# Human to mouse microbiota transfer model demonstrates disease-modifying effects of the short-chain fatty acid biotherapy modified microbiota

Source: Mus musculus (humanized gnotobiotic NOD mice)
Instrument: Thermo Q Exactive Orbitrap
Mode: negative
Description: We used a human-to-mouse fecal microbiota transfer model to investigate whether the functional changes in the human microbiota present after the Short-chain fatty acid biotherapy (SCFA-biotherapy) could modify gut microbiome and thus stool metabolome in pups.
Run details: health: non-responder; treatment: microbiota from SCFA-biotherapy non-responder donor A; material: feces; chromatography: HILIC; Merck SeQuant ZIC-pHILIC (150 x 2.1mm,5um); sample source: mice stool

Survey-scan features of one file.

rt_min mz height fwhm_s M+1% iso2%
14.97 482.199 2.6e5 15 - -
14.97 389.167 2.4e5 29 - -
14.99 293.123 3.7e5 15 - -
14.99 430.230 3.2e5 17 - -
14.99 94.030 2.7e5 16 - -
14.99 259.118 2.6e5 11 - -
14.99 240.025 2.1e5 16 - -
14.99 296.161 2.0e5 23 - -
15.00 464.215 3.6e5 14 - -
15.00 188.104 3.3e5 16 - -
15.02 167.043 4.1e5 13 - -
15.02 173.093 3.1e5 16 - -
15.03 359.062 2.5e6 23 - -
15.03 124.040 1.7e6 23 - -
15.03 196.061 5.9e5 20 - -
15.03 174.056 2.7e5 8 - -
15.03 277.104 2.4e5 12 - -
15.05 262.056 5.4e5 68 - -
15.05 297.083 5.2e5 28 - -
15.05 325.125 4.9e5 10 - -
15.05 240.018 2.6e5 19 - -
15.05 142.996 2.4e5 26 - -
15.05 181.060 2.1e5 48 - -
15.06 152.072 9.9e5 16 - -
15.06 149.045 6.2e5 53 - -
15.06 381.101 3.5e5 20 - -
15.06 306.119 2.7e5 28 - -
15.06 127.051 2.7e5 16 - -
15.06 371.156 2.5e5 21 - -
15.08 180.059 6.9e5 48 - -
15.08 142.051 5.9e5 37 - -
15.08 229.035 5.1e5 28 - -
15.08 218.039 2.4e5 23 - -
15.09 119.035 1.8e6 48 - -
15.09 359.119 1.4e6 16 14 -
15.09 360.065 4.0e5 22 - -
15.09 236.077 3.7e5 24 - -
15.09 378.103 2.6e5 17 - -
15.09 211.055 2.5e5 8 - -
15.09 321.080 2.0e5 27 - -
15.11 274.056 3.3e5 48 - -
15.11 263.038 2.2e5 9 - -
15.12 101.024 2.2e6 63 6 -
15.12 260.125 1.7e6 15 14 -
15.12 160.061 9.5e5 36 - -
15.12 262.093 4.0e5 33 - -
15.12 141.004 3.7e5 23 - -
15.12 125.024 3.2e5 88 - -
15.12 261.061 2.6e5 75 - -
15.12 531.277 2.6e5 19 - -
15.14 217.035 2.4e6 21 - -
15.14 143.035 1.5e6 65 - -
15.14 340.112 7.5e5 16 - -
15.14 235.046 3.0e5 29 - -
15.15 90.971 1.3e6 4 - -
15.15 207.051 1.1e6 26 - -
15.15 245.066 7.2e5 21 - -
15.15 118.051 6.2e5 22 - -
15.15 423.119 5.0e5 19 - -
15.15 373.159 4.8e5 17 - -
15.15 310.068 4.4e5 16 - -
15.15 366.106 2.9e5 30 - -
15.15 314.087 2.4e5 5 - -
15.15 241.094 2.1e5 33 - -
15.17 213.040 4.7e5 44 - -
15.17 275.076 3.7e5 23 - -
15.17 267.051 3.4e5 32 - -
15.17 291.018 3.3e5 16 - -
15.17 95.014 2.7e5 19 - -
15.18 312.094 5.2e5 13 - -
15.18 247.093 5.1e5 26 - -
15.18 185.045 4.1e5 22 - -
15.18 337.077 2.1e5 18 - -
15.18 312.073 2.0e5 20 - -
15.18 354.993 2.0e5 15 - -
15.20 211.001 1.3e6 20 - -
15.20 115.003 8.3e5 19 - -
15.20 338.087 5.1e5 17 - -
15.20 433.181 3.5e5 21 - -
15.20 418.111 3.0e5 27 - -
15.20 193.017 2.0e5 23 - -
15.21 382.136 5.2e5 38 - -
15.21 515.171 4.0e5 15 - -
15.21 355.125 3.5e5 16 - -
15.21 258.061 2.7e5 22 - -
15.21 374.166 2.5e5 16 - -
15.21 306.083 2.3e5 46 - -
15.21 551.256 2.2e5 26 - -
15.21 169.050 2.2e5 36 - -
15.23 304.103 2.5e6 52 13 -
15.23 253.119 2.0e6 16 15 -
15.23 154.012 1.5e6 18 - -
15.23 332.146 6.1e5 33 - -
15.23 357.142 4.4e5 19 - -
15.23 114.019 3.9e5 16 - -
15.23 284.044 3.9e5 27 - -
15.23 239.067 3.2e5 18 - -
15.23 451.166 3.1e5 11 - -
15.23 221.030 2.5e5 13 - -
15.24 171.030 1.9e6 21 9 -
15.24 229.046 6.4e5 25 - -
15.24 189.040 4.6e5 21 - -
15.24 321.116 3.0e5 19 - -
15.24 318.082 2.7e5 28 - -
15.24 171.006 2.5e5 16 - -
15.26 251.023 1.9e6 26 12 -
15.26 283.097 1.3e6 21 18 -
15.26 352.997 3.7e5 15 - -
15.26 334.074 3.4e5 26 - -
15.26 443.144 3.3e5 15 - -
15.26 178.072 2.4e5 16 - -
15.26 172.010 2.4e5 15 - -
15.28 316.115 9.7e5 23 - -
15.28 289.140 5.4e5 32 - -
15.28 282.089 4.1e5 23 - -
15.28 187.987 3.2e5 16 - -
15.28 494.284 3.0e5 56 - -
15.29 334.033 4.9e5 12 - -
15.29 286.093 4.7e5 33 - -
15.29 190.051 2.9e5 26 - -
15.29 220.082 2.8e5 41 - -
15.29 132.020 2.1e5 6 - -
15.29 268.048 2.1e5 26 - -
15.31 159.030 2.0e6 22 7 -
15.31 329.111 4.9e5 14 - -
15.31 253.056 4.0e5 78 - -
15.31 253.002 3.6e5 16 - -
15.31 169.986 3.4e5 17 - -
15.32 217.083 1.0e6 37 - -
15.32 281.033 2.6e5 24 - -
15.32 361.161 2.4e5 26 - -
15.32 358.126 2.1e5 26 - -
15.34 115.040 5.0e5 26 - -
15.34 157.014 3.7e5 20 - -
15.34 265.056 3.0e5 53 - -
15.34 408.096 3.0e5 16 - -
15.34 486.183 2.7e5 17 - -
15.34 336.039 2.4e5 40 - -
15.34 459.172 2.2e5 37 - -
15.34 445.130 2.2e5 30 - -
15.35 230.030 1.2e6 15 - -
15.35 424.150 5.6e5 15 - -
15.35 327.090 5.4e5 42 - -
15.37 336.093 1.2e6 31 - -
15.37 323.028 7.9e5 15 - -
15.37 243.062 7.1e5 18 - -
15.37 259.045 5.3e5 28 - -
15.37 401.119 3.8e5 26 - -
15.37 124.023 3.3e5 13 - -
15.37 384.188 3.0e5 13 - -
15.37 231.062 2.6e5 23 - -
15.37 126.019 2.0e5 16 - -
15.38 200.067 4.0e5 15 - -
15.38 187.025 2.8e5 22 - -
15.38 289.092 2.2e5 19 - -
15.40 224.023 2.3e6 17 7 -
15.40 198.040 6.3e5 39 - -
15.40 480.182 3.3e5 33 - -
15.40 286.056 2.6e5 21 - -
15.40 279.017 2.4e5 17 - -
15.40 151.040 2.0e5 42 - -
15.41 243.050 1.3e6 21 - -
15.41 507.149 8.7e5 16 - -
15.41 217.029 6.4e5 16 - -
15.41 347.003 4.8e5 14 29 49
15.41 202.035 4.7e5 18 - -
15.41 486.591 3.4e5 21 - -
15.41 220.046 2.2e5 33 - -
15.43 304.070 1.7e6 16 9 -
15.43 137.053 7.3e5 13 - -
15.43 405.071 7.3e5 17 - -
15.43 124.017 4.5e5 14 - -
15.43 203.067 4.2e5 34 - -
15.43 124.015 3.6e5 15 - -
15.43 242.114 2.5e5 14 - -
15.43 436.112 2.4e5 20 - -
15.43 138.056 2.1e5 24 - -
15.44 244.046 1.3e6 20 - -
15.44 166.014 8.4e5 16 - -
15.44 356.098 5.9e5 16 - -
15.44 973.187 4.6e5 19 48 -
15.44 122.025 3.5e5 16 - -
15.44 413.131 3.3e5 18 - -
15.44 271.004 3.2e5 12 - -
15.44 344.997 3.0e5 24 - -
15.44 323.724 3.0e5 16 - -
15.44 249.008 2.2e5 10 - -
15.44 197.975 2.2e5 19 - -
15.44 293.045 2.0e5 15 - -
15.46 246.044 2.1e6 21 22 -
15.46 274.104 9.5e5 27 - -
15.46 182.046 9.2e5 17 - -
15.46 207.989 3.2e5 19 - -
15.46 445.192 2.2e5 51 - -
15.47 146.082 7.2e5 15 - -
15.47 486.090 6.4e5 16 - -
15.47 249.022 6.2e5 12 - -
15.47 339.063 2.7e5 10 - -
15.47 167.997 2.6e5 16 - -
15.47 149.986 2.0e5 15 - -
